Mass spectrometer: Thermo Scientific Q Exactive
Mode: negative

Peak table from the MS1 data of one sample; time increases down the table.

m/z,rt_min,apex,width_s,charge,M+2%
676.001,6.36,6.8e4,17,-,-
930.762,6.36,4.6e4,9,-,-
205.047,6.39,1.5e5,43,-,-
167.997,6.39,8.8e4,42,-,-
892.007,6.39,4.1e4,13,2,-
390.988,6.41,5.0e4,9,-,-
122.025,6.41,3.9e4,24,-,-
838.340,6.43,8.4e4,45,-,-
167.054,6.43,6.2e4,43,-,-
870.680,6.43,5.9e4,33,-,-
924.347,6.43,5.1e4,6,-,-
702.503,6.43,4.6e4,84,-,-
946.675,6.43,4.5e4,37,3,-
918.009,6.43,4.3e4,17,-,-
393.278,6.46,1.3e5,111,-,-
608.325,6.48,3.9e4,14,-,-
495.663,6.51,5.5e4,14,-,-
121.053,6.51,4.9e4,23,-,-
703.501,6.53,5.6e4,13,-,-
293.176,6.55,1.3e5,47,-,-
215.071,6.55,9.2e4,17,-,-
769.333,6.55,5.4e4,17,-,-
89.043,6.55,5.4e4,27,-,-
220.179,6.55,3.8e4,19,-,-
766.005,6.58,1.4e5,43,-,-
218.934,6.58,6.8e4,42,-,-
943.347,6.58,6.2e4,50,-,-
198.935,6.58,4.4e4,9,-,-
106.041,6.60,3.2e5,11,-,-
183.061,6.60,2.9e5,44,-,-
165.078,6.60,2.4e5,21,-,-
800.674,6.60,1.4e5,24,-,-
137.083,6.60,1.2e5,19,-,-
221.042,6.60,8.3e4,49,-,-
704.500,6.60,5.7e4,26,-,-
166.009,6.60,4.4e4,10,-,-
765.339,6.62,1.4e5,33,-,-
786.335,6.62,1.1e5,47,-,-
979.347,6.62,9.0e4,33,-,-
372.304,6.62,7.8e4,119,-,-
498.658,6.62,6.7e4,10,-,-
395.275,6.62,5.2e4,82,-,-
467.982,6.62,4.5e4,23,-,-
231.953,6.62,3.9e4,7,-,-
641.665,6.65,1.5e5,49,-,-
659.998,6.65,1.4e5,57,-,-
656.669,6.65,1.0e5,10,-,-
926.344,6.65,8.9e4,40,-,-
390.988,6.65,7.1e4,17,-,-
533.660,6.65,5.6e4,16,-,-
836.341,6.65,4.2e4,10,-,-
269.213,6.65,4.1e4,32,-,-
287.035,6.65,3.9e4,24,-,-
203.052,6.67,1.7e5,20,-,-
323.011,6.67,5.7e4,40,-,-
254.971,6.67,4.6e4,63,-,-
821.004,6.70,5.8e4,21,-,-
928.341,6.72,9.6e4,34,-,-
697.331,6.74,2.5e5,39,-,-
106.041,6.74,1.5e5,10,-,-
872.010,6.74,1.3e5,29,-,-
447.985,6.74,8.8e4,43,-,-
461.658,6.74,8.7e4,39,-,-
980.679,6.74,8.5e4,27,-,-
424.992,6.74,6.6e4,23,-,-
549.331,6.74,6.0e4,10,-,-
891.508,6.74,5.7e4,7,-,-
367.244,6.74,5.3e4,100,-,-
250.145,6.74,4.8e4,11,-,-
481.323,6.77,2.0e5,54,-,-
874.007,6.77,1.4e5,40,-,-
782.341,6.77,1.4e5,33,-,-
834.013,6.77,1.3e5,73,-,-
927.011,6.77,1.1e5,26,-,-
839.504,6.77,9.6e4,31,-,-
606.995,6.77,8.7e4,46,-,-
694.335,6.77,7.5e4,57,-,-
918.011,6.77,6.6e4,10,-,-
535.656,6.77,6.1e4,13,-,-
839.338,6.79,2.2e5,41,-,-
783.673,6.79,2.1e5,31,-,-
550.663,6.79,1.5e5,29,-,-
834.678,6.79,1.2e5,43,-,-
786.003,6.79,9.9e4,92,-,-
931.760,6.79,8.2e4,11,-,-
819.673,6.79,5.5e4,13,-,-
642.331,6.82,1.4e5,29,-,-
836.509,6.82,1.2e5,33,-,-
676.335,6.82,1.1e5,57,-,-
187.039,6.82,7.3e4,46,-,-
540.498,6.82,6.3e4,69,-,-
219.141,6.82,6.2e4,43,-,-
930.261,6.82,5.6e4,14,2,-
249.978,6.82,4.7e4,11,-,-
365.247,6.84,1.1e5,123,-,-
357.482,6.84,7.3e4,40,-,-
784.338,6.86,2.2e5,33,-,-
501.654,6.86,1.7e5,39,-,-
678.332,6.86,1.2e5,31,-,-
767.337,6.86,1.2e5,43,-,-
